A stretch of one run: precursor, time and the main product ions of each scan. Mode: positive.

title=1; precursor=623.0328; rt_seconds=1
1. 289.9434;6
2. 290.9319;4
3. 331.9539;8
4. 333.9546;4
5. 351.9624;6
6. 373.9655;5
7. 393.9720;16
8. 395.9660;5
9. 413.9779;10
10. 415.9685;8
11. 455.9873;17
12. 457.9814;5
13. 475.9920;18
14. 477.9889;29
15. 478.9848;5
16. 540.0043;78
17. 541.0095;13
18. 558.0157;30
19. 559.0167;4
20. 623.0325;100

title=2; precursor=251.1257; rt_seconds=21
1. 109.0654;4
2. 117.0758;3
3. 119.0344;12
4. 123.0781;10
5. 136.0618;100
6. 137.0609;11

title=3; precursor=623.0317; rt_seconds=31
1. 331.9557;9
2. 351.9645;8
3. 353.9564;5
4. 354.9425;6
5. 373.9626;4
6. 393.9706;18
7. 413.9775;11
8. 415.9723;9
9. 455.9813;15
10. 457.9858;4
11. 475.9953;17
12. 477.9901;28
13. 540.0056;88
14. 541.0106;9
15. 558.0190;24
16. 559.0193;4
17. 623.0320;100

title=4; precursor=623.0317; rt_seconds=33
1. 125.9890;7
2. 289.9436;4
3. 291.9373;5
4. 309.9540;4
5. 331.9527;11
6. 349.9599;5
7. 351.9604;11
8. 353.9588;5
9. 393.9722;18
10. 413.9718;14
11. 415.9723;16
12. 455.9878;12
13. 457.9781;7
14. 475.9893;16
15. 477.9873;33
16. 478.9963;5
17. 540.0068;93
18. 541.0095;10
19. 558.0154;26
20. 559.0139;4
21. 623.0309;100

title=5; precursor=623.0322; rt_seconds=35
1. 287.9483;5
2. 289.9430;6
3. 290.9275;5
4. 329.9561;3
5. 331.9555;4
6. 349.9649;5
7. 351.9592;6
8. 352.9440;5
9. 353.9492;6
10. 393.9702;15
11. 395.9707;4
12. 413.9749;8
13. 415.9709;9
14. 455.9853;17
15. 457.9820;5
16. 475.9927;20
17. 477.9896;23
18. 478.9885;5
19. 540.0053;77
20. 541.0090;11
21. 558.0175;30
22. 623.0337;100

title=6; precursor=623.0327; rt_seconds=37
1. 247.9324;5
2. 289.9468;5
3. 311.9479;4
4. 329.9586;7
5. 331.9504;6
6. 351.9586;4
7. 393.9672;14
8. 394.9722;5
9. 395.9698;4
10. 413.9756;13
11. 415.9724;13
12. 455.9844;14
13. 457.9787;6
14. 475.9957;19
15. 477.9890;34
16. 478.9924;5
17. 540.0058;90
18. 541.0084;13
19. 542.0110;4
20. 558.0145;29
21. 623.0328;100

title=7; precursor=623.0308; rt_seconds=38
1. 274.9345;4
2. 289.9401;7
3. 331.9540;10
4. 333.9484;5
5. 351.9608;5
6. 393.9702;17
7. 413.9777;12
8. 415.9745;11
9. 455.9882;13
10. 457.9872;5
11. 475.9962;14
12. 477.0017;3
13. 477.9855;22
14. 478.9901;5
15. 540.0060;80
16. 541.0170;5
17. 558.0176;24
18. 559.0164;5
19. 623.0318;100

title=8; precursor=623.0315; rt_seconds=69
1. 125.9890;5
2. 287.9471;7
3. 289.9474;5
4. 331.9532;12
5. 351.9582;8
6. 353.9582;5
7. 393.9718;14
8. 395.9655;4
9. 413.9759;10
10. 415.9707;10
11. 455.9881;21
12. 457.9860;5
13. 475.9918;19
14. 477.9914;33
15. 478.9954;4
16. 540.0051;81
17. 541.0058;10
18. 558.0171;31
19. 559.0176;6
20. 623.0309;100

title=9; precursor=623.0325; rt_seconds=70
1. 287.9480;4
2. 289.9423;8
3. 309.9500;4
4. 311.9438;4
5. 331.9554;10
6. 333.9449;4
7. 351.9586;10
8. 353.9531;6
9. 373.9683;5
10. 393.9704;17
11. 413.9765;15
12. 415.9739;12
13. 455.9873;23
14. 457.9712;4
15. 475.9940;21
16. 477.9866;33
17. 478.9871;6
18. 540.0058;100
19. 541.0041;9
20. 558.0162;31
21. 559.0209;5
22. 623.0324;92

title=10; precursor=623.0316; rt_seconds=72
1. 125.9924;4
2. 248.9803;3
3. 289.9440;4
4. 329.9579;4
5. 331.9524;11
6. 351.9619;7
7. 353.9561;5
8. 391.9715;4
9. 393.9703;21
10. 413.9795;8
11. 415.9725;11
12. 455.9879;13
13. 475.9903;9
14. 477.9874;31
15. 540.0057;73
16. 541.0085;9
17. 558.0158;25
18. 559.0190;3
19. 623.0319;100

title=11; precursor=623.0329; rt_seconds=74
1. 289.9422;4
2. 291.9416;4
3. 329.9552;5
4. 331.9537;11
5. 349.9666;4
6. 351.9551;7
7. 353.9579;5
8. 393.9729;19
9. 395.9692;4
10. 413.9803;10
11. 415.9719;13
12. 455.9873;13
13. 457.9883;7
14. 475.9915;17
15. 477.9898;24
16. 478.9784;4
17. 540.0057;100
18. 541.0071;9
19. 558.0162;29
20. 623.0323;97

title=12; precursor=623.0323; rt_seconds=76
1. 274.9309;4
2. 289.9448;7
3. 331.9536;8
4. 349.9678;6
5. 351.9597;9
6. 353.9606;5
7. 373.9579;5
8. 391.9731;4
9. 393.9718;18
10. 395.9634;6
11. 413.9781;11
12. 415.9720;9
13. 416.9524;4
14. 455.9829;21
15. 457.9828;5
16. 475.9951;17
17. 477.9882;34
18. 540.0046;86
19. 541.0045;10
20. 558.0175;29
21. 559.0201;5
22. 623.0335;100

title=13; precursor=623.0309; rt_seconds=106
1. 289.9407;6
2. 291.9390;4
3. 331.9518;9
4. 333.9484;5
5. 351.9648;10
6. 353.9569;4
7. 393.9713;19
8. 413.9763;9
9. 415.9725;20
10. 455.9909;16
11. 457.9873;6
12. 475.9919;16
13. 477.9894;29
14. 478.9762;4
15. 540.0063;73
16. 541.0131;8
17. 558.0192;25
18. 623.0338;100

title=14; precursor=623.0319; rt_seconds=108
1. 331.9589;7
2. 333.9519;5
3. 351.9618;7
4. 391.9771;4
5. 393.9724;22
6. 395.9698;5
7. 413.9788;11
8. 415.9695;14
9. 455.9895;13
10. 457.9842;7
11. 475.9958;20
12. 477.9897;34
13. 478.9941;5
14. 540.0056;95
15. 541.0095;12
16. 558.0125;34
17. 623.0307;100

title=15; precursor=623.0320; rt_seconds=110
1. 269.9361;4
2. 274.9338;5
3. 289.9426;8
4. 290.9280;7
5. 291.9423;6
6. 329.9602;6
7. 331.9536;8
8. 333.9515;4
9. 349.9738;5
10. 351.9610;11
11. 393.9712;18
12. 395.9634;4
13. 413.9756;7
14. 415.9756;15
15. 455.9885;18
16. 456.9848;4
17. 457.9812;9
18. 475.9943;25
19. 477.9897;29
20. 478.9907;6
21. 540.0067;84
22. 541.0113;9
23. 558.0158;26
24. 559.0169;6
25. 602.0273;5
26. 623.0338;100

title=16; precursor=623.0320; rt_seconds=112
1. 269.9359;4
2. 290.9264;4
3. 331.9564;8
4. 351.9626;6
5. 352.9458;4
6. 373.9608;4
7. 393.9682;12
8. 395.9612;5
9. 411.9833;4
10. 413.9794;9
11. 415.9695;10
12. 455.9882;9
13. 475.9933;18
14. 477.9896;30
15. 540.0043;73
16. 541.0112;12
17. 558.0151;21
18. 559.0190;4
19. 623.0322;100

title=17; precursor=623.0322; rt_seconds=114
1. 267.9412;4
2. 331.9547;9
3. 351.9621;9
4. 353.9575;4
5. 393.9717;9
6. 413.9750;14
7. 415.9717;12
8. 455.9901;18
9. 457.9772;4
10. 475.9934;18
11. 477.9888;32
12. 478.9786;5
13. 540.0066;84
14. 541.0081;8
15. 558.0161;32
16. 559.0236;4
17. 623.0334;100

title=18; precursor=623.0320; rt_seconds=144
1. 267.9412;4
2. 269.9456;5
3. 287.9514;4
4. 289.9429;7
5. 291.9337;4
6. 331.9540;12
7. 351.9580;6
8. 391.9721;4
9. 393.9702;21
10. 413.9752;13
11. 415.9724;14
12. 455.9867;16
13. 475.9942;20
14. 477.9896;32
15. 478.9936;5
16. 540.0078;83
17. 541.0180;5
18. 558.0165;34
19. 559.0191;4
20. 623.0328;100

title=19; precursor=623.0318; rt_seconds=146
1. 291.9399;6
2. 331.9527;5
3. 351.9575;6
4. 352.9380;5
5. 391.9708;4
6. 393.9718;18
7. 413.9767;15
8. 415.9741;10
9. 455.9862;19
10. 457.9811;5
11. 475.9920;21
12. 477.9887;39
13. 540.0065;84
14. 541.0099;7
15. 558.0154;22
16. 623.0324;100

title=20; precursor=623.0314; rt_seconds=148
1. 269.9382;5
2. 287.9478;4
3. 289.9438;5
4. 311.9500;4
5. 331.9566;5
6. 333.9500;5
7. 351.9595;6
8. 353.9597;5
9. 393.9757;12
10. 413.9756;15
11. 415.9713;14
12. 455.9880;17
13. 457.9811;5
14. 475.9956;17
15. 477.9909;34
16. 540.0046;89
17. 541.0084;5
18. 558.0176;27
19. 623.0336;100

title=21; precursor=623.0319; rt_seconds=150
1. 269.9366;5
2. 287.9436;5
3. 289.9414;4
4. 331.9529;8
5. 333.9446;4
6. 351.9585;6
7. 371.9700;4
8. 393.9698;20
9. 413.9747;9
10. 415.9722;14
11. 455.9850;12
12. 457.9825;4
13. 475.9944;24
14. 477.9872;20
15. 478.9881;6
16. 540.0059;78
17. 541.0173;6
18. 558.0164;26
19. 559.0237;4
20. 623.0330;100

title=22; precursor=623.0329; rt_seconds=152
1. 329.9569;5
2. 331.9556;7
3. 351.9608;6
4. 393.9709;13
5. 395.9612;4
6. 411.9848;3
7. 413.9778;8
8. 415.9729;9
9. 455.9848;14
10. 457.9806;6
11. 475.9929;16
12. 477.9896;29
13. 478.9987;4
14. 540.0053;68
15. 540.9999;11
16. 558.0178;29
17. 623.0325;100

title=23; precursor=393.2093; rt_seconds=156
1. 123.0797;10
2. 149.0221;17
3. 209.0784;6
4. 223.0876;5
5. 393.2113;100

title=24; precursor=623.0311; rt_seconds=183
1. 265.1047;4
2. 269.9381;4
3. 289.9408;7
4. 303.1225;7
5. 323.1434;4
6. 331.9538;9
7. 351.9623;11
8. 353.1948;4
9. 393.9715;16
10. 413.9775;15
11. 415.9690;13
12. 455.9858;21
13. 475.9935;16
14. 477.9890;31
15. 540.0056;91
16. 541.0064;10
17. 558.0128;17
18. 559.0118;4
19. 623.0331;100

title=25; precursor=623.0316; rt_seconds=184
1. 247.9303;4
2. 290.9297;3
3. 331.9550;8
4. 333.9478;3
5. 351.9550;6
6. 353.9570;5
7. 393.9730;11
8. 413.9776;9
9. 415.9750;6
10. 455.9879;11
11. 457.9784;3
12. 475.9948;11
13. 477.9908;22
14. 540.0065;81
15. 541.0078;5
16. 558.0150;25
17. 623.0325;100

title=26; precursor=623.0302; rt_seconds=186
1. 209.0788;4
2. 248.9829;4
3. 289.9424;9
4. 293.1247;4
5. 311.9470;4
6. 331.9550;9
7. 339.1410;4
8. 351.9575;6
9. 353.9547;7
10. 393.9683;15
11. 413.9802;14
12. 415.9752;13
13. 455.9880;15
14. 475.9963;20
15. 477.9882;20
16. 478.9880;4
17. 540.0056;80
18. 541.0027;11
19. 542.0121;6
20. 558.0145;30
21. 623.0324;100

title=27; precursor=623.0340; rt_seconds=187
1. 331.9585;7
2. 351.9591;13
3. 353.9541;4
4. 371.9666;4
5. 373.9653;7
6. 393.9695;14
7. 413.9741;12
8. 415.9682;14
9. 416.9716;4
10. 455.9880;22
11. 457.9789;6
12. 475.9924;21
13. 477.9903;37
14. 540.0065;96
15. 541.0090;9
16. 558.0164;34
17. 623.0314;100

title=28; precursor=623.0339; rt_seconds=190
1. 123.0400;4
2. 289.9420;4
3. 291.9354;5
4. 323.1479;4
5. 329.9597;4
6. 331.9493;8
7. 351.9568;5
8. 373.9638;4
9. 393.9689;24
10. 413.9770;11
11. 415.9721;12
12. 455.9865;21
13. 457.9868;4
14. 475.9958;17
15. 477.9891;28
16. 478.9815;5
17. 540.0062;88
18. 541.0070;15
19. 558.0164;29
20. 559.0269;5
21. 623.0312;100

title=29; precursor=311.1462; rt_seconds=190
1. 109.0661;6
2. 111.0759;5
3. 113.0582;6
4. 119.0717;5
5. 120.0465;7
6. 121.0668;7
7. 123.0795;13
8. 133.1017;9
9. 139.0715;6
10. 146.0230;100
11. 147.0257;7
12. 147.1207;6
13. 156.0928;6
14. 163.0720;6
15. 165.0666;7
16. 169.0832;7
17. 181.0826;11
18. 183.0661;8
19. 251.1223;5
20. 309.1251;7
21. 309.1646;19
22. 311.1463;5

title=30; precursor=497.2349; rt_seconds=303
1. 87.0449;3
2. 95.0438;3
3. 97.0632;3
4. 101.0611;3
5. 113.0613;3
6. 121.0618;3
7. 121.0978;3
8. 123.0410;7
9. 123.0809;5
10. 125.0585;2
11. 137.0550;6
12. 144.1010;4
13. 149.0933;4
14. 157.0844;3
15. 163.0704;3
16. 164.0779;4
17. 179.0700;3
18. 181.0836;10
19. 183.0629;3
20. 191.0677;4
21. 195.0998;4
22. 209.0783;5
23. 223.0962;3
24. 236.1495;100
25. 237.1059;5
26. 237.1497;10
27. 251.1289;3
28. 253.1087;3
29. 253.1423;6
30. 279.1104;3
31. 291.1557;3
32. 293.1391;3
33. 311.1432;3
34. 337.2749;3
35. 480.3687;14
36. 495.2399;4

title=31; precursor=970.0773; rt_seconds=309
1. 123.0428;7
2. 123.0792;5
3. 183.1516;5
4. 211.1451;5
5. 257.1257;5
6. 270.1464;16
7. 280.1612;6
8. 286.1719;5
9. 296.1975;23
10. 355.1960;56
11. 356.1974;10
12. 371.2251;5
13. 408.2284;11
14. 409.2783;9
15. 454.2668;72
16. 455.2718;23
17. 456.2785;8
18. 537.3413;15
19. 582.3234;9
20. 583.3297;6
21. 665.3965;6
22. 667.3745;27
23. 668.3841;10
24. 669.3958;9
25. 694.4519;7
26. 752.4290;41
27. 753.4286;13
28. 799.4949;5
29. 816.4972;100
30. 817.5026;58
31. 818.4957;12
32. 837.4827;39
33. 838.4839;17
34. 839.4883;5
35. 924.5132;9
36. 967.5652;5

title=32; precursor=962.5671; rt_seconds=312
1. 97.0630;12
2. 123.0384;11
3. 155.1044;7
4. 181.0817;8
5. 193.0801;7
6. 197.0751;8
7. 209.0802;7
8. 221.1115;8
9. 237.1063;7
10. 270.1423;11
11. 282.1815;19
12. 283.1198;7
13. 283.1818;12
14. 355.1953;38
15. 356.2003;7
16. 395.2668;14
17. 398.2375;7
18. 408.2282;8
19. 440.2474;7
20. 445.2353;7
21. 454.2676;65
22. 455.2718;17
23. 456.2692;8
24. 497.2025;7
25. 582.3228;13
26. 585.2762;9
27. 667.3807;22
28. 668.3832;9
29. 669.3932;8
30. 752.4345;40
31. 753.4298;12
32. 802.4823;100
33. 803.4835;43
34. 804.4927;11
35. 837.4785;23
36. 838.4796;10

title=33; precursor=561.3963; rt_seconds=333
1. 93.0675;6
2. 97.0634;13
3. 109.0657;7
4. 113.0598;6
5. 119.0866;7
6. 121.1043;6
7. 123.0433;12
8. 123.0803;10
9. 124.0848;7
10. 137.0580;6
11. 139.0733;6
12. 149.0573;5
13. 153.0897;8
14. 163.0772;8
15. 165.0888;6
16. 177.0905;8
17. 181.0832;9
18. 183.0627;6
19. 183.1017;7
20. 195.0995;6
21. 197.0778;11
22. 209.0771;12
23. 221.1141;6
24. 223.0946;9
25. 249.1489;7
26. 251.1256;6
27. 253.0992;6
28. 255.1176;7
29. 283.1185;6
30. 299.1076;8
31. 379.1620;6
32. 390.2393;5
33. 505.2882;10
34. 559.3093;5
35. 559.3881;9
36. 561.3994;100

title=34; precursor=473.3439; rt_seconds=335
1. 95.0849;3
2. 97.0637;5
3. 99.0448;3
4. 109.0623;3
5. 111.0428;4
6. 121.0620;5
7. 123.0417;6
8. 123.0794;10
9. 125.0202;3
10. 127.0772;3
11. 133.1039;3
12. 137.0549;11
13. 139.0750;4
14. 153.0515;3
15. 159.0798;4
16. 169.0836;4
17. 175.1116;3
18. 179.0688;6
19. 181.0836;14
20. 195.0997;4
21. 197.0788;3
22. 207.0618;3
23. 209.0759;8
24. 223.0952;10
25. 225.0727;4
26. 235.0903;3
27. 251.0837;3
28. 251.1241;5
29. 255.1182;4
30. 267.1153;5
31. 269.1317;4
32. 283.1190;3
33. 313.1665;3
34. 314.1384;3
35. 471.3183;5
36. 473.3447;100

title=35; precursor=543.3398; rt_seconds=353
1. 119.0839;5
2. 121.0601;5
3. 123.0421;19
4. 123.1186;5
5. 137.0568;8
6. 137.0934;5
7. 139.0730;7
8. 153.0891;7
9. 169.0842;7
10. 179.0682;8
11. 179.1012;7
12. 181.0815;12
13. 195.0986;13
14. 197.0766;9
15. 207.1000;5
16. 209.0779;13
17. 237.1126;12
18. 249.1096;5
19. 251.1304;7
20. 252.1298;5
21. 255.1227;5
22. 269.1360;5
23. 277.1044;5
24. 281.1328;5
25. 283.1144;7
26. 293.1331;5
27. 295.1528;5
28. 313.1653;8
29. 329.1516;8
30. 337.1598;5
31. 351.1716;6
32. 407.2397;100
33. 408.2451;29
34. 409.2452;6
35. 541.3035;6
36. 543.3391;22

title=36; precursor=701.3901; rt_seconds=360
1. 123.0410;15
2. 123.0791;9
3. 137.0571;11
4. 165.0524;7
5. 181.0828;17
6. 191.1772;16
7. 193.0837;13
8. 195.0980;8
9. 209.0801;9
10. 209.1887;82
11. 210.1476;14
12. 210.1934;8
13. 211.1479;9
14. 223.0908;8
15. 237.1841;37
16. 238.1882;8
17. 247.1713;16
18. 255.1213;7
19. 255.1951;68
20. 256.1961;8
21. 265.1791;100
22. 266.1843;19
23. 267.1169;12
24. 283.1915;47
25. 284.1903;9
26. 293.1745;72
27. 294.1764;13
28. 309.1853;17
29. 311.1836;13
30. 326.2028;9
31. 327.1987;29
32. 328.2008;14
33. 329.1562;11
34. 355.1697;8
35. 369.1857;8
36. 699.4661;11

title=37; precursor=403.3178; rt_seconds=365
1. 81.0714;4
2. 99.0440;7
3. 101.0574;3
4. 107.0852;4
5. 109.0635;4
6. 111.0444;5
7. 113.0602;3
8. 121.0588;4
9. 121.1004;9
10. 123.0414;11
11. 123.0813;6
12. 123.1161;3
13. 125.0613;3
14. 127.0730;4
15. 133.0970;3
16. 135.0389;4
17. 136.0846;3
18. 137.0596;4
19. 139.0699;3
20. 151.1100;4
21. 153.0554;4
22. 179.0690;4
23. 179.1057;4
24. 195.0986;4
25. 197.0761;8
26. 211.1006;4
27. 215.1089;3
28. 235.1333;3
29. 255.1206;12
30. 271.1205;3
31. 403.3188;100

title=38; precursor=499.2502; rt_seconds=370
1. 95.0843;22
2. 109.1014;25
3. 111.0799;32
4. 123.0401;100
5. 123.0787;52
6. 137.0555;65
7. 165.0501;60
8. 177.0876;36
9. 179.0666;49
10. 179.1027;75
11. 181.0823;82
12. 193.0839;42
13. 195.0986;53
14. 197.0762;36
15. 209.0809;40
16. 221.1131;33
17. 223.0957;51
18. 234.1182;21
19. 235.1301;42
20. 237.1095;63
21. 238.1160;23
22. 239.0869;24
23. 251.1256;23
24. 253.1049;38
25. 253.1407;51
26. 255.1193;64
27. 263.1612;25
28. 267.1183;29
29. 268.1251;23
30. 279.1156;24
31. 295.1497;64
32. 309.1680;33
33. 311.1430;31
34. 367.1760;22
35. 369.1883;44
36. 497.2405;31

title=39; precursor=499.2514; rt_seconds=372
1. 97.0644;23
2. 99.0435;17
3. 119.0861;18
4. 121.0636;37
5. 123.0411;84
6. 123.0798;30
7. 124.0467;22
8. 125.0200;18
9. 125.0610;20
10. 137.0558;28
11. 137.0953;22
12. 138.0628;17
13. 139.0779;29
14. 177.0898;31
15. 179.0656;39
16. 179.1053;30
17. 181.0832;100
18. 183.0632;35
19. 193.0797;42
20. 195.0986;34
21. 197.0780;29
22. 209.0755;21
23. 223.0910;46
24. 235.1275;19
25. 237.1089;56
26. 239.0869;31
27. 251.1254;26
28. 253.1053;30
29. 255.1184;55
30. 265.0969;18
31. 295.1482;29
32. 309.1268;25
33. 309.1664;25
34. 335.2214;40
35. 367.1718;26
36. 497.2806;27

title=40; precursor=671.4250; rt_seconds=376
1. 121.0617;2
2. 123.0405;5
3. 137.0568;5
4. 151.0734;2
5. 177.0874;2
6. 179.1040;2
7. 181.0824;3
8. 183.0619;2
9. 195.0978;3
10. 209.0770;3
11. 211.0943;2
12. 223.0959;2
13. 237.1087;3
14. 239.0861;2
15. 251.1258;2
16. 253.1019;3
17. 255.1166;3
18. 265.1068;2
19. 267.1222;2
20. 295.1500;2
21. 309.1263;2
22. 323.1461;2
23. 329.1517;3
24. 341.1583;2
25. 353.1604;2
26. 360.2155;44
27. 361.2178;9
28. 369.1851;2
29. 383.1652;2
30. 397.1843;2
31. 407.2415;45
32. 408.2436;12
33. 615.3600;4
34. 669.3301;2
35. 669.3996;3
36. 671.4240;100

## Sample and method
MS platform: impact HD
Preparation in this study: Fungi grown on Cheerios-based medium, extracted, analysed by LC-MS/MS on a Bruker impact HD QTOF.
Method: LC-MS/MS, Bruker impact HD
Medium: Cheerios-based medium
Run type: medium control
Title: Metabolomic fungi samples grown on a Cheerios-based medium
